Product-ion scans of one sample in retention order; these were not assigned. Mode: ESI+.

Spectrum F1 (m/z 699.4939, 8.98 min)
699.4939   100
697.4830   1
447.3031   1
117.0937   1
389.2595   1

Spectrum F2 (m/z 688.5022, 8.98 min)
505.3464   100
117.0936   92
447.3017   80
175.1354   75
389.2602   73
563.3911   73
686.4736   67
685.4949   62
621.4303   61
679.4783   46
686.9700   40
313.2043   39
233.1807   33
331.2185   32
655.4446   31
371.2477   30
157.1068   26
506.3547   23
157.1271   21
503.3279   20
564.3918   19
429.2943   19

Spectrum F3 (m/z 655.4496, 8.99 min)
655.4489   100
338.1179   21
337.1121   17
653.4511   10
305.1651   6
652.4413   5
339.1170   4
632.4434   4
652.9482   3
632.9431   3
652.0838   2
311.3030   2
652.7561   2
633.4495   2
619.4277   1
505.3458   1
133.0912   1
608.4005   1
87.0472   1
521.3325   1
306.1716   1
652.8777   1

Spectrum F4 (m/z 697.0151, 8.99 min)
693.4705   100
694.4711   64
447.3027   46
389.2589   45
695.4767   44
117.0936   42
505.3495   40
563.3889   31
621.4296   30
679.4760   28
313.2088   25
157.1060   24
175.1363   23
255.1654   18
186.1266   17
437.2273   17
371.2484   14
506.3614   14
233.1800   14
564.3924   13
390.2640   13

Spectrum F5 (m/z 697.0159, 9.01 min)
694.4742   100
693.4656   92
505.3484   82
447.3021   73
389.2614   73
117.0939   64
695.4866   48
175.1361   46
186.1292   42
563.3922   38
679.4725   37
621.4343   36
313.2086   36
331.2149   34
564.3933   34
157.1066   32
233.1781   30
115.0780   22
371.2460   20

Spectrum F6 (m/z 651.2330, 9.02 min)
337.1112   100
338.1158   25
649.4615   7
648.4525   4

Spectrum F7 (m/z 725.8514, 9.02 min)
725.8497   100
723.5225   9
722.4880   4
438.2981   3
723.4016   3
409.2786   3
505.3502   2
621.3411   2
593.3441   2
699.9898   2
117.0930   2
447.3005   2
679.4757   2
337.1063   2
157.1039   2
389.2584   2
706.1622   2
467.3200   2
699.5020   2
554.8810   2
723.9799   2
621.4343   1

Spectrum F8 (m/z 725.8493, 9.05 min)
725.8499   100
723.5099   7
723.4163   4
722.4893   3
409.2731   2
505.3468   2
525.3607   2
621.4310   2
380.2568   2
447.3069   2
467.3145   2
699.5065   2
337.1082   2
679.4827   1
117.0926   1
175.1352   1
723.9573   1
496.3402   1
554.3871   1
698.9941   1
706.8294   1
593.3516   1

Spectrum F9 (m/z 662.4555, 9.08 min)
662.4562   100
659.5168   25
659.4508   19
658.9442   15
660.4568   9
660.5198   8
599.4431   7
659.9485   5
101.0609   3
659.7615   2
365.1415   2
158.9657   2
489.2961   2

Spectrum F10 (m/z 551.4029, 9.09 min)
551.4039   100
549.3869   95
548.4070   7
209.0818   5
549.6932   4
211.1002   4
265.1099   3

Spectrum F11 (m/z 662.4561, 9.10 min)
662.4548   100
659.5162   24
658.9441   22
599.4410   20
659.4577   17
660.5247   11
660.4534   7
659.9398   5
621.4297   5
660.9512   3
101.0629   2
337.1153   2
659.3333   2
600.4545   2
626.4470   2
306.1705   2
658.4409   2
365.1431   1

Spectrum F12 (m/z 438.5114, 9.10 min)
438.5135   100
214.2535   3

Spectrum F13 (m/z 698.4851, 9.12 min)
698.4855   100
696.4824   2
695.4805   1
115.0775   1
349.1897   1
117.0932   1
696.9811   1
387.2383   1
401.2346   1
445.2866   1
447.3018   1
662.9534   1

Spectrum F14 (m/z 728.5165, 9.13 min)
728.5148   100
725.8490   44
725.5122   41
726.1839   31
726.5176   16
724.9846   16
726.8514   6
725.9888   4
599.4437   2
724.4800   1
725.1797   1

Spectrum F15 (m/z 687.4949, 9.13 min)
684.4681   100
684.9702   72
685.4719   42
685.9730   11
661.4656   5
661.9667   3

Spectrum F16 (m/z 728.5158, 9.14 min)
728.5154   100
725.8497   24
725.5111   21
726.1842   17
724.9861   8
726.5165   8
726.8506   4
725.9877   2
724.4840   1
117.0936   1
621.4344   1

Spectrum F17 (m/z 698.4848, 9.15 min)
698.4837   100
696.4689   5
695.4980   3
696.9692   3
696.5266   2
695.4352   2
115.0775   2
696.5742   2
662.9521   1
349.1906   1
389.2601   1
133.0891   1
157.1266   1
438.2984   1
387.2499   1
226.9492   1

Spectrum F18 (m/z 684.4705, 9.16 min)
684.4700   100
680.9586   23
681.4586   18
681.9615   6
682.4626   4
661.4682   3
366.1511   2
661.9703   2
682.5368   2
367.1469   2
680.4557   2
662.4701   1
337.1123   1
115.0779   1
563.3821   1
338.1180   1
365.1414   1
445.2827   1
339.1173   1
680.8447   1
175.1369   1
157.1251   1

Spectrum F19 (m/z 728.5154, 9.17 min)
728.5151   100
725.8478   12
725.5128   11
726.1824   8
726.5177   4
724.9846   3
726.8505   2
725.9881   1
389.2589   1
117.0933   1
621.4316   1
447.3019   1
505.3441   1
175.1366   1

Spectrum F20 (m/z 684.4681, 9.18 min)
684.4690   100
680.9575   26
681.4600   19
681.9579   7
661.4671   6
682.4597   3
661.9703   3
680.4537   2
366.1486   2
87.0480   1
339.1234   1
338.1156   1
115.0776   1
367.1546   1
682.7667   1
662.4696   1

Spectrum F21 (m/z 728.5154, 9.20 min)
728.5153   100
725.8505   9
725.5144   8
726.1827   6
726.5197   3
724.9842   1
726.8522   1
447.3030   1
505.3448   1
117.0934   1
389.2599   1

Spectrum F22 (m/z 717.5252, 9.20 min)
447.3021   100
117.0933   88
389.2584   76
505.3469   69
715.5477   69
175.1360   61
679.4768   50
563.3873   49
621.4336   46
331.2180   36
233.1803   34
157.1087   32
313.2039   30
448.3057   25
390.2628   25
680.4764   23
506.3483   22
371.2486   21
438.2972   18
622.4387   18
503.3288   18
186.1295   16

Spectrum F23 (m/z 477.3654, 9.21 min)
477.3661   100
475.3225   4
475.4168   2
307.1142   2

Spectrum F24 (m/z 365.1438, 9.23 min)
365.1435   100
90.9784   21
243.1058   7
158.9695   5
300.8902   5
226.9517   5
363.2143   5
184.8947   4
105.0370   3

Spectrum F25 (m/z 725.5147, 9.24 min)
725.5146   100
447.3012   9
389.2585   8
679.4738   7
505.3458   7
175.1367   7
621.4310   7
117.0925   7
563.3893   6
186.1284   6
337.1128   5
723.4062   5
723.5208   4
331.2179   3
157.1060   3
313.2038   3
115.0770   3
244.1718   3
496.3366   3
622.4312   3

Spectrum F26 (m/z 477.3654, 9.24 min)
477.3659   100
475.3172   3
362.2055   2
240.9234   1
461.3593   1

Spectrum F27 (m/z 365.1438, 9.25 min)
365.1427   100
90.9778   30
158.9680   15
226.9593   12
243.1022   6
300.8864   4
363.2281   4
161.0216   4

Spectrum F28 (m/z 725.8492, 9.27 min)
725.8489   100
723.4083   6
389.2589   5
117.0932   4
447.3014   4
621.4324   4
679.4761   3
563.3882   3
505.3443   3
337.1114   3
175.1395   2
467.3148   2
723.5086   2
313.2043   2
157.1072   2
115.0772   2
157.1258   2
667.3424   2

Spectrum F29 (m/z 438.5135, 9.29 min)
438.5117   100
242.2911   2
214.2572   1

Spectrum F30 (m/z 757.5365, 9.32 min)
757.5360   100
754.5204   7
755.5253   4
755.5712   3
727.5040   2
728.5090   2
728.0059   2
754.0012   2
729.0176   1
445.2431   1
389.2586   1
756.0246   1
563.3896   1
175.1345   1
505.3434   1
755.4176   1

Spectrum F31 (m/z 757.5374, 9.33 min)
757.5372   100
754.5228   4
755.5261   2
727.5060   1
728.5129   1
754.0029   1
728.0114   1
563.3853   1
117.0937   1
445.2410   1
447.3006   1
729.0183   1
737.5219   1
756.0154   1
505.3437   1
679.4763   1

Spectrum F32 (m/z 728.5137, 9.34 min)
725.8490   100
725.5142   81
726.1835   69
728.5126   48
726.5147   39
726.8534   15
727.0012   4

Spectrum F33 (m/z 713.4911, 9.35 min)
713.4913   100
690.4872   4
710.4822   3
709.9796   3
690.9920   2
115.0779   2
711.4984   2
438.2975   2
175.1363   2
467.3210   2
117.0931   2
679.4714   2
691.4966   1
447.3041   1
389.2589   1
563.3821   1
409.2759   1
554.3928   1
709.4783   1
621.4363   1
496.3474   1
417.2593   1

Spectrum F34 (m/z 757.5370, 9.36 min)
757.5369   100
754.5119   1
389.2606   1
447.3044   1
505.3454   1
175.1355   1
563.3918   1
755.5641   1
117.0927   1

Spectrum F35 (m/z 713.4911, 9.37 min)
713.4913   100
690.4858   3
690.9899   3
709.9833   3
710.4810   3
711.5455   2
409.2778   2
711.5027   2
438.2997   2
467.3168   2
389.2627   2
525.3592   2
117.0924   2
447.3053   1
505.3454   1
380.2534   1
554.3874   1
496.3356   1
710.9892   1
262.2584   1
186.1264   1
175.1377   1

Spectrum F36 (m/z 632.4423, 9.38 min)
632.4444   100
226.9565   12
629.5067   10
630.5168   6
477.3652   6
630.4402   6
158.9669   5
629.4551   5
630.9255   3
333.2092   3
90.9790   3
564.4293   3
565.4482   2
611.4152   2
478.3752   1
629.9197   1

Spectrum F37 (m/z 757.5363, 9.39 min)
757.5364   100
447.3021   1
563.3862   1
505.3475   1
389.2570   1

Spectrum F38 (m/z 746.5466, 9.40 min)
725.8495   100
725.5141   89
447.3020   65
726.1838   62
505.3444   52
621.4297   46
389.2575   44
117.0940   43
726.5164   38
563.3882   37
175.1359   37
679.4730   29
737.5215   26
186.1279   26
331.2166   25
233.1784   23
313.2053   22
157.1060   20
622.4372   16
115.0777   16
506.3501   16
713.4935   16

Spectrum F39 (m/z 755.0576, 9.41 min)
447.3006   100
505.3448   94
389.2567   81
753.5070   70
563.3865   67
175.1363   65
621.4312   64
117.0935   63
679.4730   54
751.5347   49
752.5382   44
186.1269   43
737.5149   37
506.3496   34
331.2187   33
622.4343   30
233.1780   30
680.4789   28
448.3050   28
157.1064   26
157.1241   26
564.3909   25

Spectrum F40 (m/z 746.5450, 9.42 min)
725.8466   100
725.5148   86
726.1823   68
447.3021   55
505.3428   54
563.3872   53
389.2586   49
175.1369   43
117.0929   41
621.4313   39
726.5145   30
233.1785   27
157.1062   25
737.5156   23
186.1270   23
679.4761   22
506.3480   20
744.5216   20
313.2057   20
331.2149   17
115.0767   16
564.3900   15

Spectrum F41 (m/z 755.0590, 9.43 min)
447.3018   100
505.3436   81
563.3862   77
389.2579   72
621.4305   66
117.0939   64
175.1364   55
753.5040   52
679.4685   50
186.1276   46
737.5149   46
751.5330   45
157.1070   43
752.5349   39
233.1777   36
448.3043   29
313.2022   26
622.4312   25
564.3914   23
506.3510   21
215.1503   21
331.2129   20

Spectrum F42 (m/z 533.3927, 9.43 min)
533.3914   100
531.3970   32
249.1170   1
531.3029   1
513.0283   1

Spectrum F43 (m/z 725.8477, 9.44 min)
725.8477   100
722.5034   3
723.5039   2
438.2969   2
409.2739   1
679.4711   1
525.3613   1
380.2527   1
389.2582   1
467.3165   1
554.3853   1
447.3015   1
621.4308   1
505.3448   1
313.2043   1
563.3899   1
496.8420   1
117.0935   1
351.2327   1
438.7944   1
496.3400   1

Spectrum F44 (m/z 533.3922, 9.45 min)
533.3920   100
531.3956   22
249.1163   1
530.3811   1
512.6863   1
513.0208   1

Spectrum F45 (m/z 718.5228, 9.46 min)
438.2996   100
409.2765   75
467.3191   74
262.2562   67
496.3369   47
715.5401   44
447.2991   42
438.8011   39
525.3603   39
389.2559   38
263.2597   36
554.3862   30
117.0937   29
716.5522   27
505.3428   25
554.8882   25
467.8175   24
621.4292   24
351.2345   23
496.8424   23
380.2538   23
186.1264   22

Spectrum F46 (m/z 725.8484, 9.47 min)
725.8488   100
722.5086   2
723.5150   2
467.3205   2
554.3824   1
438.2968   1
447.3020   1
496.3409   1
409.2755   1
505.3417   1
380.2528   1
679.4682   1
389.2546   1
496.8434   1
525.3639   1
621.4274   1
467.8240   1
438.8012   1
117.0923   1
409.7797   1
525.8701   1
313.2032   1

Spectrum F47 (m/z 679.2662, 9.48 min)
365.1431   100
337.1110   53
366.1465   27
677.4769   19
338.1120   9
367.1471   4

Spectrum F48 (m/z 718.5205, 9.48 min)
467.3189   100
438.2968   79
525.3615   70
409.2780   66
447.3010   62
496.3415   57
262.2584   49
715.5512   47
505.3448   44
467.8203   43
380.2563   40
554.3847   39
409.7783   39
389.2555   38
496.8452   35
263.2620   33
438.7986   33
175.1365   32
117.0934   32
525.8650   30
715.4908   29
716.5484   27

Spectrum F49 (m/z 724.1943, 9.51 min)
721.0016   100
721.5040   80
720.5003   59
722.5063   22
722.0046   20
467.3173   16
409.2788   12
438.2962   12
496.3417   11
505.3452   10
496.8423   8
380.2552   8
467.8264   8
679.4720   8
409.7746   7
525.8621   6
621.4348   6
525.3657   6
389.2575   5
186.1272   5
447.3004   5

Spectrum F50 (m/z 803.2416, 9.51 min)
803.2399   100
736.5532   5
801.5504   3
799.6075   3
496.3394   3
800.6100   2
467.3137   2
525.3572   2
800.5212   2
389.2574   2
757.5322   1
737.5304   1
583.4146   1
612.4285   1
756.5243   1
447.2980   1
467.8259   1
738.5345   1
409.2684   1
743.0130   1
743.5141   1
157.1254   1

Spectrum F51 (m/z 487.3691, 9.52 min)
487.3684   100
485.3566   6
226.9544   6
158.9689   6
90.9784   5
216.9283   5
375.2218   3
240.9232   2
485.2938   2
337.1146   2

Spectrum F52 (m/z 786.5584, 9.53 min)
786.5578   100
757.5363   3
783.6089   2
756.5265   2
783.5624   2
758.0386   2
757.0349   1
783.8928   1
784.5728   1
563.3866   1
447.3040   1
784.2326   1
505.3438   1
389.2567   1
117.0924   1
175.1347   1
737.5168   1
758.5346   1

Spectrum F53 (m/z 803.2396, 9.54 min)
803.2401   100
801.5576   4
467.3182   2
800.5956   2
496.3387   2
800.5439   2
438.2970   2
447.3000   2
736.5488   2
583.4073   2
799.6030   2
742.5271   2
525.3581   2
226.9545   1
233.1814   1
795.5544   1
409.2784   1
175.1361   1
563.3865   1
496.8427   1
612.4243   1
554.8870   1

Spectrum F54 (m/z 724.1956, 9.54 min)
720.9980   100
721.5016   76
720.5010   68
467.3194   28
438.2948   28
496.3354   24
722.4965   23
409.2740   23
722.0056   21
467.8191   20
505.3458   20
621.4280   19
679.4672   19
380.2525   18
525.3600   17
563.3914   17
447.3002   17
389.2597   17
583.4008   13
438.7978   13
496.8402   11
351.2351   11

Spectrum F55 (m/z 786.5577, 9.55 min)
786.5574   100
783.6058   1
117.0928   1
783.8912   1
563.3849   1
175.1360   1
447.3026   1
505.3441   1
784.6039   1
621.4310   1
757.5370   1
679.4716   1

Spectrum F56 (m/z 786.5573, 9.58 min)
786.5574   100
505.3425   1
447.3019   1
679.4747   1
389.2580   1
563.3848   1
117.0939   1
621.4313   1

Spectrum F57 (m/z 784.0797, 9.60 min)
447.3020   100
505.3432   92
621.4312   85
679.4749   80
563.3860   78
389.2572   77
117.0932   73
186.1268   58
233.1800   45
175.1368   44
737.5166   43
313.2042   35
622.4319   34
331.2166   34
157.1241   34
564.3923   33
157.1064   33
215.1491   32
725.8525   29
99.0818   26
680.4772   26
115.0782   25

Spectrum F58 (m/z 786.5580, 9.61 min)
786.5577   100
447.2998   1
505.3437   1
563.3875   1
621.4308   1

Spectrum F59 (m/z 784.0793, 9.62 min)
447.3033   100
621.4333   82
679.4742   73
563.3883   73
505.3441   72
389.2565   72
117.0926   70
175.1362   55
737.5187   43
186.1272   43
157.1072   41
233.1792   33
725.8487   32
622.4335   26
448.3063   25
157.1236   25
99.0835   24
680.4755   23
725.5109   22
331.2155   19
215.1499   19
313.2058   18

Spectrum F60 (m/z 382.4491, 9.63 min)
382.4487   100
186.2297   3
85.1044   3
158.1936   3
90.9787   3
214.2651   3

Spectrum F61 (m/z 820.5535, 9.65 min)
786.5583   100
787.0598   94
787.5624   55
788.0627   17
785.5508   12
786.0549   10
788.5610   5
802.9084   4
803.2349   4

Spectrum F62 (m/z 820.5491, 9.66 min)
786.5571   100
787.0587   89
787.5599   46
788.0602   18
785.5489   16
786.0510   13
788.5635   5
802.9031   5
803.2385   4
817.5676   3

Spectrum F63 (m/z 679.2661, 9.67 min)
365.1432   100
337.1111   50
366.1469   23
677.4861   11
338.1146   10
158.9686   4
676.4756   4

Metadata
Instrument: impact
Run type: blank
Method: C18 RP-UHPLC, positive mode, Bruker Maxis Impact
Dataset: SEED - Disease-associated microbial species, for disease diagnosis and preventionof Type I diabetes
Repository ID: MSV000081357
